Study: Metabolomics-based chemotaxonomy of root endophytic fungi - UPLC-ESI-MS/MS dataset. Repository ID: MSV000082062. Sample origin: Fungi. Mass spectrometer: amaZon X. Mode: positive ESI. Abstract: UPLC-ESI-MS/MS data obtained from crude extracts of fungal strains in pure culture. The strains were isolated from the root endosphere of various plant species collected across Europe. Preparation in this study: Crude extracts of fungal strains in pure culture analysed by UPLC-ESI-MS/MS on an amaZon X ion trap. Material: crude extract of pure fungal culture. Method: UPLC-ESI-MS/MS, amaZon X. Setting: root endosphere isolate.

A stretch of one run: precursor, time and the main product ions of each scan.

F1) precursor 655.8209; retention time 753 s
MZ <- c(639.371, 638.328, 637.254, 636.383, 623.053, 610.334, 608.659, 584.259, 553.339, 531.390, 525.332, 463.209, 437.366, 423.367, 421.267, 399.116, 393.324, 377.314, 376.392, 375.262, 372.147, 326.113, 325.162, 321.111, 223.059, 211.053, 210.144, 187.154)
relInt <- c(16, 17, 24, 14, 9, 12, 11, 11, 16, 11, 9, 16, 11, 13, 9, 9, 59, 29, 12, 100, 9, 9, 56, 12, 10, 16, 14, 18)

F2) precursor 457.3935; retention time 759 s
MZ <- c(455.339, 440.337, 439.250, 438.316, 437.206, 421.295, 412.120, 411.299, 410.181, 409.274, 399.239, 395.295, 394.407, 393.238, 383.324, 381.230, 376.127, 366.390, 337.327, 330.238, 311.272, 282.099, 279.116, 255.229, 223.137, 219.035, 200.228, 136.115)
relInt <- c(18, 43, 100, 43, 30, 51, 17, 19, 22, 16, 15, 14, 14, 34, 25, 20, 37, 18, 13, 15, 15, 15, 14, 16, 17, 22, 21, 25)

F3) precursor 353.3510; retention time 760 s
MZ <- c(336.098, 335.280, 334.249, 325.334, 324.302, 317.299, 316.275, 315.210, 311.098, 308.296, 306.365, 295.124, 277.272, 274.147, 266.196, 258.053, 251.303, 235.054, 227.054, 226.252, 180.108, 152.149, 150.035, 127.082, 126.092, 111.116, 109.058, 108.076)
relInt <- c(5, 43, 100, 11, 47, 10, 14, 4, 4, 7, 22, 3, 3, 4, 3, 3, 3, 4, 6, 25, 4, 3, 4, 3, 22, 3, 6, 4)

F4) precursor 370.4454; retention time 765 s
MZ <- c(353.310, 352.315, 339.350, 338.301, 338.017, 337.344, 336.304, 334.304, 320.274, 313.197, 312.229, 295.271, 294.242, 292.230, 278.302, 253.186, 252.253, 238.217, 236.202, 225.199, 224.178, 196.200, 168.181, 154.084, 140.147, 128.140, 112.128, 111.074)
relInt <- c(5, 12, 15, 29, 7, 24, 72, 9, 24, 6, 34, 16, 31, 9, 19, 12, 100, 30, 13, 6, 10, 4, 7, 21, 6, 17, 6, 19)

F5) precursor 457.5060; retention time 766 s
MZ <- c(438.312, 367.397, 366.719, 366.401, 213.214, 212.241)
relInt <- c(1, 27, 2, 100, 4, 28)

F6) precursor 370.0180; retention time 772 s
MZ <- c(354.990, 352.335, 351.336, 339.397, 338.345, 337.178, 336.317, 327.053, 326.210, 325.241, 324.224, 313.181, 312.304, 311.177, 294.346, 285.211, 280.209, 268.030, 266.834, 252.220, 242.115, 238.182, 211.084, 205.053, 195.146, 191.147, 167.866, 128.115)
relInt <- c(23, 96, 22, 24, 45, 40, 68, 33, 20, 23, 76, 47, 41, 22, 100, 27, 32, 20, 21, 98, 18, 29, 26, 54, 34, 26, 22, 20)

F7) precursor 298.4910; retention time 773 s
MZ <- c(280.057, 279.222, 269.178, 268.303, 262.240, 261.263, 254.272, 253.152, 251.865, 251.022, 243.115, 241.243, 228.116, 215.022, 201.209, 188.084, 185.083, 174.928, 171.053, 161.208, 159.173, 126.084, 122.959)
relInt <- c(88, 100, 32, 62, 18, 26, 37, 26, 28, 23, 29, 18, 32, 19, 37, 30, 23, 19, 21, 46, 20, 32, 18)

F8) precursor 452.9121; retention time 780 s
MZ <- c(449.680, 435.055, 433.129, 432.797, 432.429, 432.145, 431.874, 430.756, 413.193, 411.209, 410.307, 393.163, 375.247, 353.225, 325.116, 314.329, 313.336, 312.341, 311.339, 311.070, 310.327, 309.106, 295.103, 281.047, 225.048, 185.111, 184.232, 172.161)
relInt <- c(2, 6, 2, 3, 2, 2, 2, 2, 13, 18, 3, 2, 3, 2, 10, 4, 21, 100, 4, 3, 11, 15, 4, 3, 2, 2, 5, 5)

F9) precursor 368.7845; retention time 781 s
MZ <- c(352.303, 351.283, 350.280, 349.250, 345.371, 339.178, 331.242, 325.897, 324.681, 324.289, 321.038, 313.053, 303.272, 288.147, 268.022, 257.147, 242.103, 238.964, 227.022, 170.941, 159.178, 142.991, 142.053, 111.074, 102.112)
relInt <- c(8, 17, 20, 44, 22, 10, 7, 19, 10, 100, 24, 17, 10, 9, 8, 14, 16, 12, 8, 13, 12, 7, 9, 8, 8)

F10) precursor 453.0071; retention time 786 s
MZ <- c(451.137, 449.691, 435.955, 435.261, 434.351, 433.895, 433.261, 433.042, 432.809, 432.006, 431.229, 413.182, 412.214, 411.177, 410.236, 383.228, 353.172, 339.173, 337.135, 325.158, 323.033, 313.350, 312.361, 311.247, 309.138, 295.077, 184.230, 172.176)
relInt <- c(6, 6, 7, 6, 8, 8, 5, 7, 20, 11, 10, 30, 6, 30, 5, 4, 4, 5, 4, 22, 4, 24, 100, 5, 33, 16, 7, 13)

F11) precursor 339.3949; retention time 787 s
MZ <- c(322.312, 321.307, 304.316, 303.286, 283.237, 255.188, 241.196, 237.218, 227.162, 219.101, 213.208, 213.025, 199.069, 197.232, 191.116, 185.081, 177.196, 171.133, 167.162, 163.147, 157.093, 153.090, 149.165, 139.056, 137.088, 135.127, 121.117, 111.086)
relInt <- c(15, 100, 9, 34, 4, 5, 8, 4, 7, 5, 5, 6, 5, 4, 4, 4, 4, 8, 4, 5, 4, 3, 8, 3, 3, 3, 4, 3)

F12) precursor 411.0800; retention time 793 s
MZ <- c(394.258, 393.270, 392.204, 391.380, 327.238, 323.184, 321.139, 307.122, 284.075, 281.227, 269.123, 267.128, 265.016, 249.107, 231.085, 227.074, 225.152, 215.133, 213.066, 201.089, 199.045, 192.074, 191.041, 187.053, 175.060, 173.060, 171.065, 125.025)
relInt <- c(29, 100, 2, 13, 2, 3, 3, 2, 2, 3, 4, 16, 2, 4, 3, 3, 2, 10, 6, 4, 2, 3, 17, 2, 3, 6, 3, 4)

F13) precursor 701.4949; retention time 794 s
MZ <- c(701.486, 699.437, 695.495, 684.370, 683.488, 682.505, 681.340, 675.398, 673.312, 667.411, 665.279, 664.324, 663.344, 655.096, 631.316, 629.309, 627.328, 614.374, 613.343, 548.212, 547.325, 517.264, 505.134, 420.248, 419.219, 375.158, 331.192, 330.928)
relInt <- c(25, 4, 4, 5, 6, 7, 6, 4, 7, 6, 13, 4, 10, 5, 4, 4, 4, 4, 7, 4, 4, 4, 4, 18, 100, 19, 7, 4)

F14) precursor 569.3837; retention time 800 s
MZ <- c(553.317, 551.289, 550.478, 550.288, 540.709, 535.345, 525.303, 522.480, 506.555, 461.774, 454.928, 423.263, 416.303, 404.209, 386.178, 373.053, 359.104, 338.366, 327.160, 320.241, 307.053, 289.037, 287.101, 265.256, 261.120, 216.897, 189.083, 173.065)
relInt <- c(40, 59, 17, 37, 11, 14, 12, 11, 14, 10, 12, 17, 12, 10, 14, 11, 14, 10, 19, 14, 11, 14, 100, 12, 19, 14, 9, 11)

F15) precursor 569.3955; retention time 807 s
MZ <- c(553.245, 552.568, 552.267, 551.304, 550.332, 549.339, 535.336, 533.376, 524.273, 523.296, 513.329, 493.286, 421.274, 390.200, 389.674, 389.174, 388.739, 388.215, 387.731, 387.240, 341.280, 327.254, 312.356, 301.226, 288.074, 287.091, 255.147, 189.084)
relInt <- c(9, 5, 18, 23, 12, 11, 8, 5, 9, 6, 8, 7, 4, 8, 6, 16, 72, 100, 48, 28, 5, 5, 4, 4, 10, 27, 4, 4)

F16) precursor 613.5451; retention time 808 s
MZ <- c(611.377, 597.445, 597.147, 596.372, 595.381, 594.367, 594.124, 593.324, 577.287, 571.323, 567.198, 535.140, 439.156, 427.361, 425.234, 415.256, 335.190, 331.093, 317.134, 314.183, 313.195, 307.305, 306.271, 305.227, 283.222, 271.102, 256.163, 255.132)
relInt <- c(74, 18, 29, 68, 66, 37, 24, 18, 13, 14, 18, 15, 14, 18, 14, 16, 71, 71, 20, 22, 100, 21, 14, 13, 16, 37, 13, 30)

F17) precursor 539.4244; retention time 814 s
MZ <- c(527.930, 523.364, 522.343, 521.258, 520.643, 520.340, 519.236, 503.211, 499.546, 498.369, 498.132, 496.165, 478.388, 477.273, 466.349, 465.334, 361.333, 327.187, 316.240, 314.236, 313.233, 312.305, 307.183, 298.255, 292.221, 283.196, 239.012, 195.020)
relInt <- c(29, 91, 47, 100, 28, 72, 43, 25, 25, 60, 39, 47, 28, 76, 39, 81, 36, 34, 35, 71, 26, 24, 46, 26, 24, 35, 39, 32)

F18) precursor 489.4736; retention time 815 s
MZ <- c(487.422, 487.243, 485.421, 471.278, 470.379, 469.319, 458.246, 451.257, 447.365, 447.022, 444.282, 429.291, 427.352, 416.963, 409.776, 408.179, 407.209, 379.320, 378.224, 377.234, 376.232, 375.178, 355.230, 344.071, 339.147, 285.219, 264.094, 173.211)
relInt <- c(11, 19, 4, 18, 7, 6, 4, 4, 7, 4, 5, 4, 4, 4, 4, 4, 5, 5, 27, 100, 9, 45, 4, 5, 4, 5, 5, 4)

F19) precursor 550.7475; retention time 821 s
MZ <- c(533.427, 532.451, 518.250, 515.444, 387.209, 370.240, 302.320, 301.180, 300.239, 295.276, 294.243, 283.194, 282.282, 266.193, 265.207)
relInt <- c(3, 7, 1, 1, 1, 1, 2, 3, 21, 18, 100, 1, 8, 1, 2)

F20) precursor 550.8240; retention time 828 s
MZ <- c(534.458, 533.268, 532.385, 531.352, 515.319, 514.440, 513.288, 507.293, 506.338, 505.181, 463.384, 433.260, 419.337, 403.157, 357.270, 343.068, 327.151, 326.222, 313.148, 301.242, 300.263, 298.270, 295.243, 294.237, 293.250, 283.112, 282.286, 177.095)
relInt <- c(6, 4, 10, 5, 6, 4, 14, 35, 3, 5, 4, 4, 6, 3, 4, 4, 5, 6, 8, 7, 16, 3, 19, 100, 3, 14, 6, 4)

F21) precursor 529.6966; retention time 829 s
MZ <- c(512.403, 511.744, 507.897, 499.429, 493.366, 485.225, 483.313, 483.085, 481.492, 477.334, 459.428, 455.334, 443.085, 433.241, 431.209, 429.209, 416.273, 412.303, 348.367, 347.210, 344.093, 336.303, 316.335, 315.086, 303.303, 302.351, 302.182, 284.119)
relInt <- c(24, 17, 46, 14, 21, 42, 12, 15, 16, 14, 12, 17, 13, 11, 15, 13, 28, 19, 51, 13, 21, 15, 19, 17, 20, 17, 100, 18)

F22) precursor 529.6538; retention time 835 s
MZ <- c(512.329, 511.334, 510.334, 500.397, 486.115, 485.202, 484.303, 483.164, 481.991, 468.804, 468.286, 458.054, 452.154, 449.241, 425.345, 419.332, 413.737, 401.159, 387.143, 383.264, 380.149, 374.148, 361.327, 360.327, 329.293, 303.269, 302.253, 190.928)
relInt <- c(8, 13, 12, 5, 4, 31, 7, 10, 5, 6, 8, 7, 7, 6, 8, 9, 5, 5, 10, 11, 5, 4, 11, 39, 5, 21, 100, 7)

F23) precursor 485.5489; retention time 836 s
MZ <- c(483.502, 468.319, 467.408, 467.186, 466.312, 441.396, 441.183, 413.053, 403.270, 400.097, 399.286, 394.387, 380.930, 376.399, 373.896, 373.272, 333.116, 329.217, 304.961, 284.116, 275.017, 263.105, 255.127, 229.269, 228.951, 226.147, 218.152, 175.022)
relInt <- c(46, 51, 26, 67, 71, 69, 58, 27, 39, 30, 32, 28, 34, 43, 39, 29, 54, 30, 37, 28, 31, 48, 100, 48, 26, 26, 44, 30)

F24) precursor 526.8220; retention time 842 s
MZ <- c(509.490, 508.463, 490.526, 302.372, 301.206, 300.285, 283.220, 282.279, 271.255, 270.256)
relInt <- c(3, 7, 2, 2, 3, 14, 3, 8, 17, 100)

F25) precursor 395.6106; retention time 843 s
MZ <- c(378.416, 378.244, 377.379, 377.242, 376.353, 373.665, 353.266, 349.329, 349.117, 337.288, 326.229, 325.228, 321.175, 312.145, 311.195, 307.275, 294.264, 293.144, 283.145, 282.138, 275.303, 271.124, 269.089, 251.102, 227.085, 213.166, 198.997, 195.018)
relInt <- c(11, 16, 11, 85, 7, 7, 8, 8, 8, 8, 7, 16, 7, 14, 100, 14, 12, 23, 11, 8, 8, 12, 29, 16, 7, 9, 8, 8)

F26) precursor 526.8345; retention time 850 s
MZ <- c(510.352, 509.426, 508.722, 508.453, 507.271, 491.507, 490.447, 485.001, 484.353, 484.005, 479.343, 469.278, 467.323, 451.270, 437.212, 393.220, 385.186, 327.141, 302.204, 301.224, 300.280, 283.140, 282.213, 272.288, 271.281, 270.254, 263.261, 237.134)
relInt <- c(3, 10, 3, 8, 2, 2, 5, 3, 3, 2, 2, 2, 2, 3, 2, 3, 2, 6, 3, 2, 17, 3, 11, 2, 17, 100, 3, 2)

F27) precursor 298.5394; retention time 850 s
MZ <- c(281.274, 279.146, 277.959, 271.303, 268.276, 262.021, 257.303, 251.053, 236.178, 227.084, 198.147, 180.053, 176.897)
relInt <- c(100, 13, 10, 45, 53, 28, 40, 32, 21, 41, 25, 53, 17)

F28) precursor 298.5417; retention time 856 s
MZ <- c(282.302, 280.254, 280.016, 279.104, 263.084, 261.178, 255.058, 254.142, 251.113, 241.115, 240.053, 226.958, 226.053, 220.958, 200.959, 187.209, 185.115, 155.022, 148.927, 111.132, 100.084)
relInt <- c(35, 34, 89, 5, 100, 12, 57, 62, 75, 29, 26, 39, 45, 24, 77, 94, 22, 69, 30, 56, 52)

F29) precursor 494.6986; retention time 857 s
MZ <- c(492.346, 479.260, 478.244, 477.312, 476.264, 475.262, 474.415, 466.442, 451.308, 449.220, 438.301, 435.219, 433.350, 394.463, 381.227, 380.230, 379.351, 378.266, 377.208, 351.110, 298.330, 283.169, 271.251, 270.277, 268.259, 237.126, 177.016, 151.007)
relInt <- c(7, 6, 6, 24, 10, 15, 9, 5, 6, 8, 6, 7, 7, 9, 13, 16, 7, 5, 5, 6, 17, 7, 13, 100, 6, 5, 6, 6)

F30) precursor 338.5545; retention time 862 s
MZ <- c(322.242, 321.263, 304.238, 303.283, 265.276, 261.242, 254.169, 240.167, 226.224, 223.214, 212.188, 207.221, 205.126, 198.127, 191.190, 181.075, 177.122, 167.131, 165.152, 163.119, 149.065, 137.101, 135.126, 123.125, 121.051, 111.140, 109.123, 107.118)
relInt <- c(22, 95, 16, 100, 3, 4, 3, 5, 6, 3, 6, 4, 4, 3, 4, 3, 4, 5, 6, 7, 13, 4, 13, 6, 4, 9, 6, 4)
